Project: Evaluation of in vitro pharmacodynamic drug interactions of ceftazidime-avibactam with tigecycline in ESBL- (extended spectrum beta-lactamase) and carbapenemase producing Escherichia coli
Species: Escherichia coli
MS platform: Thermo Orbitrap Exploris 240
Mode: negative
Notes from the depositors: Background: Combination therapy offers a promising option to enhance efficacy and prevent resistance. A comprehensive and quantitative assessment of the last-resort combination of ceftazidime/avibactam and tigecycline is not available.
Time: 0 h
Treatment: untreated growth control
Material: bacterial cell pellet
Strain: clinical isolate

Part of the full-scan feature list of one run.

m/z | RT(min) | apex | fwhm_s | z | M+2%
277.1195 | 7.57 | 8.8e4 | 6 | - | -
379.9097 | 7.57 | 8.6e4 | 13 | - | -
173.8314 | 7.58 | 2.4e5 | 3 | - | -
146.8670 | 7.58 | 1.8e5 | 19 | - | -
170.9114 | 7.58 | 1.4e5 | 39 | - | -
145.0508 | 7.59 | 1.1e5 | 11 | - | -
160.8423 | 7.60 | 2.0e6 | 8 | - | -
154.0578 | 7.60 | 4.1e5 | 63 | - | -
117.0195 | 7.61 | 1.4e6 | 9 | - | -
182.9302 | 7.61 | 7.0e5 | 2 | - | -
250.9454 | 7.61 | 1.0e5 | 16 | - | -
164.8398 | 7.62 | 1.5e6 | 8 | - | -
223.0442 | 7.62 | 1.2e5 | 3 | - | -
224.0406 | 7.63 | 4.9e5 | 3 | - | -
302.0178 | 7.63 | 1.2e5 | 4 | - | -
171.8344 | 7.66 | 4.0e5 | 4 | - | -
249.1266 | 7.66 | 1.5e5 | 5 | - | -
217.0200 | 7.66 | 1.1e5 | 15 | - | -
156.0435 | 7.67 | 2.2e6 | 6 | 1 | 36
136.8634 | 7.67 | 1.7e5 | 15 | - | -
169.8317 | 7.67 | 1.5e5 | 28 | - | -
178.9784 | 7.67 | 1.1e5 | 18 | - | -
173.8314 | 7.68 | 4.4e5 | 4 | - | -
235.9739 | 7.68 | 1.8e5 | 11 | - | -
219.8456 | 7.68 | 1.5e5 | 7 | - | -
501.1594 | 7.68 | 9.9e4 | 11 | - | -
159.9057 | 7.69 | 1.2e6 | 4 | 1 | 9
164.8363 | 7.69 | 9.4e5 | 7 | - | -
255.8223 | 7.69 | 8.3e5 | 6 | - | -
186.9249 | 7.69 | 4.3e5 | 7 | - | -
179.9558 | 7.69 | 2.3e5 | 9 | - | -
175.8285 | 7.69 | 1.5e5 | 9 | - | -
169.8341 | 7.69 | 1.1e5 | 12 | - | -
221.8426 | 7.69 | 1.1e5 | 7 | - | -
123.9023 | 7.69 | 8.9e4 | 9 | - | -
134.8948 | 7.70 | 1.1e6 | 23 | - | -
257.8194 | 7.70 | 8.6e5 | 7 | - | -
89.0245 | 7.70 | 7.7e5 | 24 | - | -
156.9911 | 7.70 | 3.2e5 | 10 | - | -
259.8164 | 7.70 | 3.1e5 | 7 | - | -
180.0880 | 7.70 | 2.8e5 | 6 | 1 | -
146.0461 | 7.70 | 2.7e5 | 5 | - | -
203.0233 | 7.70 | 2.0e5 | 11 | - | -
158.8470 | 7.70 | 2.0e5 | 18 | - | -
206.9747 | 7.70 | 1.8e5 | 7 | 1 | 16
181.9530 | 7.70 | 9.6e4 | 8 | - | -
261.8926 | 7.70 | 8.0e4 | 8 | - | -
164.8369 | 7.71 | 7.5e5 | 4 | - | -
173.8315 | 7.71 | 3.8e5 | 4 | - | -
61.9873 | 7.71 | 8.2e4 | 8 | - | -
164.8398 | 7.72 | 2.1e6 | 8 | - | -
159.9057 | 7.72 | 1.4e6 | 4 | 1 | 7
217.0032 | 7.72 | 9.1e5 | 11 | 1 | -
172.8323 | 7.72 | 5.8e5 | 24 | - | -
166.8367 | 7.72 | 5.6e5 | 9 | - | -
170.8296 | 7.72 | 1.4e5 | 9 | - | -
202.0292 | 7.72 | 1.1e5 | 10 | - | -
141.0171 | 7.73 | 1.1e6 | 6 | 1 | -
194.9061 | 7.73 | 2.3e5 | 11 | - | -
500.6577 | 7.73 | 1.7e5 | 12 | - | -
234.9760 | 7.74 | 9.9e4 | 11 | - | -
202.0265 | 7.75 | 1.7e5 | 11 | 1 | -
189.8616 | 7.75 | 8.6e4 | 9 | - | -
278.9751 | 7.76 | 1.2e5 | 8 | - | -
155.9137 | 7.76 | 9.1e4 | 4 | - | -
174.8397 | 7.76 | 8.2e4 | 7 | - | -
336.8989 | 7.77 | 1.3e5 | 8 | - | -
234.9312 | 7.77 | 8.6e4 | 14 | - | -
199.0727 | 7.77 | 7.9e4 | 4 | - | -
276.9781 | 7.78 | 3.1e5 | 7 | - | -
300.9682 | 7.78 | 1.6e5 | 8 | - | -
312.9086 | 7.79 | 4.7e5 | 7 | 1 | -
61.0181 | 7.80 | 1.4e6 | 4 | - | -
331.9193 | 7.80 | 1.7e5 | 8 | - | -
311.9123 | 7.80 | 1.2e5 | 8 | - | -
154.9476 | 7.80 | 8.7e4 | 16 | - | -
160.8424 | 7.81 | 1.9e6 | 6 | - | -
276.9318 | 7.81 | 3.5e5 | 14 | - | -
133.0522 | 7.82 | 3.8e5 | 2 | - | -
60.0174 | 7.83 | 1.2e6 | 3 | - | -
116.0355 | 7.86 | 3.0e5 | 4 | 1 | -
72.9432 | 7.86 | 1.0e5 | 9 | - | -
131.0351 | 7.87 | 2.7e5 | 9 | 1 | -
145.0508 | 7.87 | 2.5e5 | 9 | - | -
159.0665 | 7.87 | 1.4e5 | 10 | - | -
121.0329 | 7.87 | 8.4e4 | 7 | - | -
133.0522 | 7.88 | 5.0e5 | 2 | - | -
75.0088 | 7.88 | 3.5e5 | 19 | - | -
173.0821 | 7.88 | 2.3e5 | 9 | - | -
112.9858 | 7.88 | 1.8e5 | 14 | - | -
70.9462 | 7.88 | 1.1e5 | 10 | - | -
129.0325 | 7.88 | 8.4e4 | 10 | - | -
187.0978 | 7.90 | 2.8e5 | 11 | - | -
105.0195 | 7.90 | 2.0e5 | 11 | - | -
99.0089 | 7.90 | 9.5e4 | 10 | - | -
199.9541 | 7.90 | 8.7e4 | 14 | - | -
201.1134 | 7.90 | 8.2e4 | 11 | - | -
198.9545 | 7.91 | 7.4e5 | 14 | - | -
73.0296 | 7.91 | 6.1e5 | 11 | - | -
133.0523 | 7.91 | 5.3e5 | 9 | - | -
116.0355 | 7.91 | 3.5e5 | 7 | 1 | 11
88.0041 | 7.91 | 1.8e5 | 10 | - | -
151.0264 | 7.91 | 1.6e5 | 13 | - | -
257.9249 | 7.91 | 1.0e5 | 15 | - | -
142.0511 | 7.91 | 9.6e4 | 13 | - | -
197.9581 | 7.92 | 1.8e5 | 15 | - | -
254.9388 | 7.92 | 1.1e5 | 16 | - | -
171.8343 | 7.92 | 9.8e4 | 3 | - | -
275.9354 | 7.93 | 9.4e4 | 12 | - | -
330.9192 | 7.94 | 7.3e5 | 7 | - | -
258.9212 | 7.94 | 3.8e5 | 14 | - | -
252.9418 | 7.94 | 2.9e5 | 16 | - | -
332.9163 | 7.94 | 2.8e5 | 7 | 1 | 11
329.9229 | 7.94 | 1.7e5 | 7 | - | -
98.0249 | 7.94 | 1.1e5 | 32 | - | -
89.0245 | 7.95 | 1.0e6 | 54 | - | -
314.9056 | 7.95 | 2.1e5 | 7 | - | -
164.8397 | 7.96 | 1.6e6 | 4 | - | -
173.8314 | 7.96 | 2.2e5 | 4 | - | -
250.9817 | 7.96 | 1.9e5 | 6 | - | -
278.9751 | 7.96 | 1.1e5 | 6 | - | -
208.9348 | 7.97 | 1.2e6 | 5 | - | -
92.9281 | 7.97 | 1.0e6 | 14 | - | -
166.8351 | 7.97 | 5.9e5 | 5 | - | -
210.9318 | 7.97 | 4.5e5 | 6 | - | -
276.9781 | 7.97 | 3.0e5 | 6 | - | -
135.8949 | 7.97 | 1.3e5 | 6 | - | -
135.0314 | 7.97 | 1.1e5 | 15 | - | -
209.9344 | 7.97 | 1.1e5 | 6 | - | -
186.1138 | 7.97 | 1.0e5 | 16 | - | -
74.0248 | 7.97 | 8.5e4 | 16 | - | -
162.8426 | 7.98 | 2.0e6 | 5 | - | -
164.8369 | 7.98 | 7.9e5 | 3 | - | -
136.8918 | 7.98 | 3.4e5 | 7 | - | -
194.9060 | 7.98 | 2.9e5 | 4 | - | -
87.0088 | 7.98 | 1.4e5 | 39 | - | -
146.0460 | 7.98 | 1.3e5 | 7 | - | -
181.9530 | 7.98 | 9.2e4 | 4 | - | -
159.9056 | 7.99 | 1.5e6 | 4 | 1 | 8
167.8346 | 7.99 | 9.1e5 | 6 | - | -
170.0920 | 7.99 | 6.9e5 | 18 | - | -
186.9248 | 7.99 | 6.2e5 | 4 | - | -
166.8361 | 7.99 | 5.6e5 | 5 | - | -
176.9812 | 7.99 | 2.8e5 | 10 | 1 | -
179.9558 | 7.99 | 2.5e5 | 4 | - | -
192.9587 | 7.99 | 2.3e5 | 9 | - | -
206.9747 | 7.99 | 2.2e5 | 4 | - | -
187.0726 | 7.99 | 1.9e5 | 4 | - | -
158.8469 | 7.99 | 1.8e5 | 6 | - | -
221.8426 | 7.99 | 1.6e5 | 3 | - | -
101.0245 | 7.99 | 1.3e5 | 17 | - | -
191.8587 | 7.99 | 9.8e4 | 3 | - | -
147.0680 | 7.99 | 8.7e4 | 13 | - | -
169.8316 | 7.99 | 8.4e4 | 6 | - | -
210.9500 | 8.00 | 2.1e6 | 3 | 1 | -
174.8291 | 8.00 | 1.5e6 | 4 | - | -
164.8362 | 8.00 | 8.8e5 | 3 | - | -
132.8680 | 8.00 | 8.5e5 | 5 | - | -
174.8273 | 8.00 | 5.9e5 | 4 | - | -
176.8263 | 8.00 | 5.1e5 | 4 | - | -
134.8650 | 8.00 | 3.5e5 | 6 | - | -
269.2124 | 8.00 | 2.5e5 | 88 | - | -
219.8455 | 8.00 | 2.0e5 | 3 | - | -
189.8616 | 8.00 | 1.9e5 | 3 | - | -
175.8285 | 8.00 | 1.4e5 | 3 | - | -
119.9471 | 8.00 | 1.3e5 | 5 | - | -
256.8220 | 8.00 | 1.2e5 | 3 | - | -
258.8192 | 8.00 | 1.0e5 | 3 | - | -
253.8270 | 8.00 | 9.7e4 | 3 | - | -
194.9558 | 8.00 | 9.6e4 | 7 | - | -
85.9997 | 8.00 | 9.4e4 | 6 | - | -
183.9273 | 8.00 | 8.8e4 | 4 | - | -
118.9697 | 8.00 | 8.8e4 | 8 | - | -
261.8133 | 8.00 | 8.1e4 | 3 | - | -
195.8110 | 8.01 | 1.8e6 | 4 | 1 | 90
199.8052 | 8.01 | 1.0e6 | 4 | - | -
108.9021 | 8.01 | 4.7e5 | 8 | - | -
153.8688 | 8.01 | 4.3e5 | 3 | - | -
155.8659 | 8.01 | 3.1e5 | 4 | - | -
132.9465 | 8.01 | 2.4e5 | 3 | - | -
134.8663 | 8.01 | 2.3e5 | 6 | - | -
201.8022 | 8.01 | 2.3e5 | 4 | - | -
155.0020 | 8.01 | 2.3e5 | 6 | - | -
136.8634 | 8.01 | 2.0e5 | 6 | - | -
146.9661 | 8.01 | 1.7e5 | 4 | - | -
297.2437 | 8.01 | 1.5e5 | 38 | 1 | -
123.9022 | 8.01 | 1.5e5 | 4 | - | -
167.8369 | 8.01 | 1.3e5 | 4 | - | -
189.8582 | 8.01 | 1.1e5 | 2 | - | -
193.8158 | 8.01 | 1.1e5 | 3 | - | -
105.9896 | 8.01 | 1.0e5 | 4 | - | -
316.7229 | 8.01 | 8.6e4 | 3 | - | -
201.0257 | 8.02 | 1.7e6 | 51 | 1 | 13
217.0032 | 8.02 | 1.4e6 | 8 | 1 | -
116.9726 | 8.02 | 2.6e5 | 8 | - | -
202.0265 | 8.02 | 1.9e5 | 51 | 1 | -
234.9760 | 8.02 | 1.4e5 | 51 | - | -
158.9891 | 8.03 | 8.6e5 | 2 | - | -
142.9754 | 8.03 | 6.0e5 | 2 | - | -
83.0252 | 8.03 | 5.2e5 | 15 | - | -
102.0562 | 8.03 | 1.6e5 | 9 | - | -
196.9945 | 8.03 | 9.8e4 | 4 | - | -
94.9655 | 8.03 | 9.2e4 | 2 | - | -
61.9883 | 8.04 | 1.8e6 | 4 | - | -
221.0308 | 8.04 | 6.0e5 | 2 | - | -
119.0171 | 8.04 | 2.5e5 | 4 | - | -
85.0296 | 8.04 | 1.1e5 | 2 | - | -
240.9698 | 8.04 | 1.1e5 | 5 | - | -
221.1548 | 8.04 | 8.6e4 | 3 | - | -
134.9435 | 8.05 | 6.5e5 | 2 | - | -
179.0384 | 8.05 | 1.4e5 | 4 | - | -
402.8335 | 8.05 | 8.8e4 | 5 | - | -
304.8562 | 8.05 | 8.1e4 | 3 | - | -
271.2281 | 8.05 | 7.9e4 | 21 | - | -
299.0026 | 8.06 | 3.2e5 | 15 | - | -
118.9309 | 8.06 | 8.3e4 | 9 | - | -
314.8849 | 8.07 | 8.1e4 | 8 | - | -
61.0181 | 8.08 | 2.0e6 | 4 | - | -
230.9235 | 8.08 | 1.5e5 | 7 | - | -
180.0880 | 8.08 | 8.3e4 | 14 | - | -
426.8779 | 8.09 | 9.3e5 | 7 | 1 | 62
328.9007 | 8.09 | 8.6e5 | 7 | 1 | 47
134.9435 | 8.09 | 6.7e5 | 6 | - | -
622.8311 | 8.09 | 3.5e5 | 7 | 1 | 65
494.9568 | 8.09 | 2.6e5 | 8 | - | -
720.8076 | 8.09 | 1.9e5 | 7 | 1 | 72
730.8370 | 8.09 | 1.4e5 | 7 | - | -
430.8733 | 8.09 | 1.1e5 | 6 | - | -
422.8912 | 8.09 | 8.5e4 | 6 | - | -
818.7853 | 8.09 | 8.3e4 | 6 | - | -
436.9067 | 8.10 | 1.2e6 | 7 | 1 | 29
534.8834 | 8.10 | 7.0e5 | 6 | 1 | 39
336.9713 | 8.10 | 6.2e5 | 12 | 1 | 15
524.8545 | 8.10 | 5.3e5 | 6 | 1 | 66
632.8601 | 8.10 | 4.0e5 | 7 | 1 | 47
240.9524 | 8.10 | 3.4e5 | 6 | - | -
454.9180 | 8.10 | 3.2e5 | 6 | - | -
552.8945 | 8.10 | 2.4e5 | 5 | - | -
356.9416 | 8.10 | 1.8e5 | 7 | - | -
453.8969 | 8.10 | 1.1e5 | 8 | - | -
748.8485 | 8.10 | 1.1e5 | 4 | - | -
728.8785 | 8.10 | 9.8e4 | 6 | - | -
626.8265 | 8.10 | 9.7e4 | 6 | - | -
732.8353 | 8.10 | 8.7e4 | 6 | - | -
510.8388 | 8.10 | 8.6e4 | 6 | - | -
506.8885 | 8.10 | 8.6e4 | 9 | - | -
646.8755 | 8.11 | 2.3e6 | 5 | 1 | 43
338.9296 | 8.11 | 1.2e6 | 7 | 1 | 21
744.8525 | 8.11 | 9.1e5 | 5 | 1 | 49
144.9735 | 8.11 | 3.2e5 | 8 | - | -
842.8290 | 8.11 | 2.7e5 | 5 | - | -
159.9654 | 8.11 | 2.1e5 | 16 | - | -
528.8496 | 8.11 | 1.2e5 | 6 | - | -
60.9894 | 8.11 | 1.1e5 | 4 | - | -
828.8135 | 8.11 | 9.7e4 | 4 | - | -
608.9110 | 8.11 | 9.7e4 | 7 | - | -
332.8959 | 8.11 | 8.1e4 | 6 | - | -
396.9800 | 8.12 | 2.5e5 | 12 | 1 | 30
650.8716 | 8.12 | 1.9e5 | 6 | - | -
630.9017 | 8.12 | 1.9e5 | 9 | - | -
844.8271 | 8.12 | 1.7e5 | 5 | - | -
412.9576 | 8.12 | 1.6e5 | 14 | - | -
408.9119 | 8.12 | 1.5e5 | 7 | - | -
820.7828 | 8.12 | 1.2e5 | 6 | - | -
420.9329 | 8.12 | 8.8e4 | 12 | - | -
434.9484 | 8.13 | 6.7e5 | 11 | 1 | -
532.9251 | 8.13 | 4.0e5 | 8 | 1 | 34
632.8993 | 8.13 | 1.0e5 | 6 | - | -
355.9198 | 8.13 | 9.2e4 | 8 | - | -
412.8624 | 8.13 | 8.0e4 | 7 | - | -
510.9342 | 8.14 | 1.5e5 | 10 | - | -
143.9787 | 8.14 | 1.4e5 | 8 | - | -
238.9941 | 8.17 | 2.9e5 | 13 | - | -
314.9803 | 8.18 | 1.5e5 | 19 | - | -
61.0181 | 8.19 | 2.0e6 | 4 | - | -
158.9952 | 8.21 | 3.8e5 | 6 | - | -
266.0785 | 8.21 | 8.2e4 | 12 | - | -
235.9739 | 8.22 | 2.8e5 | 42 | 1 | -
352.2136 | 8.22 | 1.5e5 | 10 | - | -
212.1155 | 8.22 | 1.1e5 | 6 | 1 | -
221.0309 | 8.23 | 4.3e5 | 6 | 1 | 8
85.0296 | 8.23 | 8.1e4 | 10 | - | -
61.0181 | 8.24 | 1.9e6 | 4 | - | -
179.0384 | 8.25 | 1.5e5 | 21 | - | -
75.0088 | 8.25 | 1.5e5 | 3 | - | -
156.9877 | 8.25 | 1.2e5 | 6 | - | -
65.0146 | 8.25 | 1.1e5 | 36 | - | -
156.9652 | 8.25 | 8.7e4 | 3 | - | -
221.1548 | 8.26 | 9.1e4 | 11 | - | -
134.0474 | 8.27 | 1.2e5 | 53 | - | -
61.0181 | 8.29 | 1.8e6 | 2 | - | -
61.0181 | 8.30 | 1.9e6 | 3 | - | -
128.0355 | 8.31 | 2.1e5 | 4 | - | -
132.8680 | 8.33 | 2.3e5 | 5 | - | -
61.0181 | 8.34 | 1.9e6 | 7 | - | -
142.9754 | 8.34 | 5.4e5 | 9 | - | -
83.0251 | 8.34 | 4.6e5 | 4 | - | -
61.0182 | 8.37 | 1.9e6 | 2 | - | -
83.0252 | 8.38 | 4.8e5 | 3 | - | -
132.8680 | 8.39 | 3.0e5 | 4 | - | -
73.0296 | 8.40 | 2.9e5 | 16 | - | -
75.0088 | 8.43 | 1.5e5 | 33 | - | -
162.9401 | 8.44 | 3.9e5 | 18 | - | -
123.9022 | 8.44 | 1.4e5 | 17 | - | -
61.0182 | 8.45 | 1.8e6 | 5 | - | -
132.8680 | 8.45 | 3.4e5 | 3 | - | -
136.8634 | 8.45 | 9.4e4 | 4 | - | -
180.9238 | 8.46 | 9.7e4 | 18 | - | -
61.0182 | 8.47 | 1.9e6 | 4 | - | -
137.1047 | 8.47 | 2.8e5 | 10 | - | -
202.0292 | 8.49 | 9.9e4 | 43 | - | -
132.8680 | 8.51 | 3.9e5 | 8 | - | -
137.1048 | 8.52 | 2.6e5 | 6 | - | -
61.0182 | 8.56 | 1.9e6 | 3 | - | -
112.9858 | 8.56 | 1.4e5 | 37 | - | -
137.1047 | 8.57 | 2.5e5 | 4 | - | -
61.0182 | 8.58 | 1.8e6 | 3 | - | -
132.8680 | 8.59 | 4.0e5 | 3 | - | -
65.0146 | 8.60 | 1.2e5 | 17 | - | -
136.8634 | 8.64 | 1.1e5 | 11 | - | -
137.1047 | 8.65 | 2.6e5 | 14 | - | -
85.9997 | 8.66 | 9.6e4 | 34 | - | -
61.0182 | 8.67 | 1.9e6 | 4 | - | -
170.0921 | 8.68 | 3.0e5 | 14 | - | -
179.0384 | 8.68 | 9.3e4 | 10 | 1 | -
125.0181 | 8.69 | 1.4e5 | 6 | 1 | -
250.9818 | 8.69 | 8.6e4 | 17 | - | -
208.9348 | 8.71 | 1.3e5 | 13 | - | -
136.8634 | 8.72 | 1.1e5 | 8 | - | -
132.8680 | 8.73 | 4.8e5 | 5 | - | -
134.8663 | 8.73 | 1.3e5 | 16 | - | -
61.0182 | 8.74 | 1.9e6 | 8 | - | -
217.0032 | 8.74 | 1.3e6 | 5 | - | -
170.8335 | 8.74 | 4.7e5 | 7 | 1 | 48
168.8365 | 8.74 | 2.6e5 | 7 | - | -
134.8651 | 8.74 | 2.6e5 | 16 | - | -
134.8949 | 8.74 | 1.4e5 | 7 | - | -
155.0020 | 8.76 | 2.4e5 | 18 | - | -
258.1825 | 8.76 | 8.9e4 | 8 | 1 | -
123.9022 | 8.77 | 1.7e5 | 16 | - | -
116.9287 | 8.77 | 8.3e4 | 13 | - | -
146.9661 | 8.78 | 2.3e6 | 15 | - | -
119.9472 | 8.78 | 2.2e5 | 13 | - | -
83.0252 | 8.79 | 4.7e5 | 17 | - | -
221.0309 | 8.80 | 1.3e6 | 2 | - | -
159.0777 | 8.80 | 2.4e5 | 3 | - | -
85.0296 | 8.80 | 1.9e5 | 2 | - | -
352.2136 | 8.80 | 1.0e5 | 2 | - | -
265.0750 | 8.81 | 1.3e6 | 4 | - | -
388.9852 | 8.81 | 1.3e5 | 2 | - | -
403.0006 | 8.82 | 1.1e6 | 7 | - | -
567.0061 | 8.82 | 9.2e5 | 19 | - | -
320.9972 | 8.82 | 6.0e5 | 4 | - | -
196.9945 | 8.82 | 3.2e5 | 4 | - | -
61.2263 | 8.83 | 1.2e6 | 2 | - | -
485.0036 | 8.83 | 9.4e5 | 6 | 1 | -
649.0089 | 8.83 | 6.7e5 | 4 | - | -
118.9697 | 8.83 | 5.5e5 | 12 | - | -
116.9726 | 8.85 | 2.1e6 | 12 | - | -
358.9954 | 8.85 | 2.4e5 | 6 | - | -
526.9881 | 8.86 | 9.7e5 | 9 | - | -
783.0251 | 8.86 | 8.8e5 | 11 | - | -
280.9787 | 8.86 | 7.6e5 | 6 | - | -
446.9825 | 8.86 | 5.7e5 | 6 | - | -
76.2561 | 8.86 | 3.8e5 | 6 | - | -
96.7572 | 8.86 | 3.6e5 | 5 | - | -
528.9849 | 8.86 | 3.4e5 | 2 | - | -
158.9392 | 8.86 | 2.2e5 | 3 | - | -
209.0045 | 8.87 | 2.0e6 | 12 | - | -
362.9823 | 8.87 | 1.6e6 | 12 | - | -
444.9851 | 8.87 | 1.0e6 | 13 | - | -
831.0347 | 8.87 | 6.5e5 | 9 | - | -
551.0601 | 8.87 | 5.6e5 | 11 | - | -
198.9758 | 8.87 | 2.8e5 | 5 | - | -
117.2585 | 8.87 | 2.8e5 | 11 | - | -
61.3379 | 8.87 | 2.6e5 | 11 | - | -
550.8547 | 8.87 | 2.3e5 | 11 | - | -
70.3380 | 8.88 | 1.6e6 | 10 | - | -
608.9907 | 8.88 | 6.6e5 | 9 | - | -
790.0335 | 8.88 | 5.8e5 | 5 | - | -
364.9794 | 8.88 | 4.9e5 | 12 | - | -
469.1661 | 8.88 | 3.7e5 | 10 | - | -
282.9758 | 8.88 | 3.2e5 | 13 | - | -
809.0219 | 8.88 | 3.1e5 | 14 | - | -
839.5467 | 8.88 | 2.5e5 | 10 | - | -
826.0181 | 8.88 | 2.4e5 | 6 | - | -
155.0327 | 8.88 | 2.1e5 | 10 | - | -
551.2087 | 8.88 | 2.1e5 | 12 | - | -
88.5611 | 8.88 | 2.1e5 | 4 | - | -
79.4495 | 8.89 | 6.4e5 | 9 | - | -
756.5410 | 8.89 | 5.3e5 | 7 | - | -
690.9934 | 8.89 | 4.0e5 | 12 | - | -
137.7593 | 8.89 | 2.5e5 | 7 | - | -
117.2574 | 8.89 | 2.2e5 | 11 | - | -
427.0192 | 8.89 | 1.7e5 | 5 | - | -
797.5427 | 8.90 | 1.0e6 | 9 | - | -
702.0256 | 8.90 | 5.1e5 | 9 | - | -
865.0278 | 8.90 | 4.6e5 | 9 | - | -
128.0048 | 8.90 | 4.2e5 | 15 | - | -
881.0480 | 8.90 | 3.8e5 | 11 | - | -
